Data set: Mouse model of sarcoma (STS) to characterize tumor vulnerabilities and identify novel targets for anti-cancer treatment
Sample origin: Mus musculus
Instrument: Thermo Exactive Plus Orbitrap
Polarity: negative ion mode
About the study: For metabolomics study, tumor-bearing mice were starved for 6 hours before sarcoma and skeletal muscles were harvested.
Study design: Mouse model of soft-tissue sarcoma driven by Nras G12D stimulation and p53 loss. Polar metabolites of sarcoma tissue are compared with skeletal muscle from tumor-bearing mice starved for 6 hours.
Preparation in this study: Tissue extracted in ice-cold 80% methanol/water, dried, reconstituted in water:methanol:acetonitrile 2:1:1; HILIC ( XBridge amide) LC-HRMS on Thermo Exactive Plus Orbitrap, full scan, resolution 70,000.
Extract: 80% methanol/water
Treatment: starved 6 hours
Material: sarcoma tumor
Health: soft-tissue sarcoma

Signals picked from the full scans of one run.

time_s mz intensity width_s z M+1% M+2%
478 150.079 3.8e5 7 - - -
478 291.131 3.4e5 6 - - -
478 394.231 3.2e5 5 - - -
478 216.099 3.2e5 6 - - -
478 101.072 3.0e5 7 - - -
478 709.156 2.8e5 5 - - -
478 381.111 2.6e5 6 1 8 -
478 332.104 2.0e5 6 - - -
478 257.043 1.8e5 6 - - -
478 329.087 1.7e5 6 - - -
478 522.123 1.5e5 6 - - -
478 280.995 1.3e5 8 - - -
478 168.043 1.2e5 7 - - -
478 227.053 9.0e4 8 - - -
478 336.510 8.0e4 5 - - -
478 100.543 7.9e4 5 - - -
478 292.073 7.9e4 6 - - -
478 513.198 7.1e4 5 - - -
478 474.031 6.1e4 6 - - -
478 683.129 5.7e4 6 - - -
478 352.084 5.6e4 7 - - -
478 187.109 5.5e4 6 - - -
478 411.078 5.3e4 5 - - -
478 458.128 5.3e4 5 - - -
478 414.094 2.6e4 5 - - -
479 289.115 2.9e5 6 1 18 -
479 226.049 2.0e5 6 - - -
479 303.051 1.5e5 8 - - -
479 188.104 1.4e5 7 - - -
479 287.073 1.0e5 6 - - -
479 339.058 8.1e4 6 - - -
479 253.009 5.7e4 8 - - -
479 106.017 5.4e4 6 - - -
479 436.076 5.4e4 6 - - -
479 304.229 4.3e4 27 - - -
479 603.159 4.0e4 5 - - -
479 251.079 3.9e4 6 - - -
479 346.091 3.1e4 6 - - -
480 167.044 3.8e5 10 - - -
480 495.092 2.9e5 5 - - -
480 152.996 2.3e5 9 - - -
480 569.129 2.0e5 3 - - -
480 183.018 5.7e4 9 - - -
480 140.006 5.4e4 5 - - -
480 416.023 3.5e4 30 - - -
481 474.078 4.0e5 6 - - -
481 382.100 2.0e5 5 - - -
481 308.063 1.9e5 7 - - -
481 562.097 1.5e5 6 - - -
481 400.042 1.1e5 8 - - -
481 299.097 9.4e4 6 - - -
481 202.012 8.2e4 6 - - -
481 640.142 7.2e4 5 - - -
481 201.088 4.3e4 5 - - -
481 288.061 3.8e4 5 - - -
481 334.126 3.8e4 5 - - -
481 296.125 3.3e4 6 - - -
481 481.093 3.1e4 6 - - -
481 154.028 3.0e4 7 - - -
481 135.032 2.9e4 12 - - -
482 114.020 3.7e5 10 - - -
482 281.031 3.4e5 8 - - -
482 355.068 3.1e5 5 - - -
482 431.192 2.9e5 6 1 12 -
482 202.083 2.3e5 7 1 12 -
482 334.008 2.1e5 6 - - -
482 383.115 1.8e5 7 - - -
482 296.052 1.6e5 6 - - -
482 215.046 1.6e5 5 - - -
482 229.023 1.4e5 8 - - -
482 236.031 1.3e5 6 - - -
482 223.994 1.2e5 7 - - -
482 111.020 1.1e5 18 - - -
482 415.220 1.1e5 7 - - -
482 142.016 1.0e5 11 - - -
482 377.050 8.5e4 5 - - -
482 488.059 7.7e4 12 - - -
482 267.036 7.6e4 7 - - -
482 186.038 7.3e4 7 - - -
482 341.073 6.6e4 5 - - -
482 213.049 6.6e4 8 - - -
482 320.158 5.4e4 6 - - -
482 403.195 4.9e4 5 - - -
482 148.062 4.9e4 6 - - -
482 296.039 3.9e4 5 - - -
482 258.071 3.7e4 5 - - -
482 186.026 3.6e4 7 - - -
482 368.085 3.2e4 7 - - -
482 200.033 3.1e4 6 - - -
484 161.057 2.4e5 6 - - -
484 389.144 2.0e5 5 - - -
484 259.971 1.9e5 16 - - -
484 556.166 1.8e5 6 - - -
484 387.118 1.8e5 7 1 15 -
484 219.978 1.8e5 12 - - -
484 175.086 8.8e4 6 - - -
484 251.005 8.6e4 8 - - -
484 157.062 8.4e4 7 - - -
484 132.080 6.7e4 6 - - -
484 153.028 6.4e4 8 - - -
